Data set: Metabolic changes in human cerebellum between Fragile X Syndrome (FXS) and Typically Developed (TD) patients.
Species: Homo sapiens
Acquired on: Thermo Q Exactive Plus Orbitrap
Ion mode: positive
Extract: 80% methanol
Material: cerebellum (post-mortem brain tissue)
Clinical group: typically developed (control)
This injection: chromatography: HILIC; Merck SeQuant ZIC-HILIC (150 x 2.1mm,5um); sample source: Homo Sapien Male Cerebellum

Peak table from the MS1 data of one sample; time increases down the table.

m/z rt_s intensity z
292.116 448 1.5e5 -
218.973 448 1.3e5 1
273.156 448 9.2e4 -
122.027 448 7.4e4 -
160.061 448 5.8e4 -
289.139 448 5.4e4 -
291.022 448 5.2e4 -
212.080 448 4.7e4 -
268.163 448 3.8e4 -
365.207 448 3.4e4 -
164.136 448 3.2e4 -
136.087 448 2.9e4 -
182.009 448 2.8e4 -
344.091 448 2.7e4 -
261.995 449 5.5e4 -
688.114 449 4.9e4 -
574.094 449 4.2e4 -
380.112 449 3.9e4 -
181.061 449 3.9e4 -
237.164 449 3.9e4 -
252.144 449 3.4e4 -
114.055 449 3.3e4 -
140.011 449 2.2e4 -
265.085 451 1.1e5 -
259.092 451 8.6e4 -
277.089 451 6.7e4 -
74.099 451 6.4e4 -
276.051 451 5.4e4 -
99.056 451 4.4e4 -
88.079 451 3.8e4 -
425.170 451 3.6e4 -
218.102 452 1.0e5 -
212.106 452 9.5e4 -
299.171 452 8.5e4 -
406.132 452 7.3e4 -
217.980 452 7.1e4 -
684.202 452 3.8e4 -
422.106 452 3.7e4 -
225.196 452 3.2e4 -
200.201 452 2.4e4 -
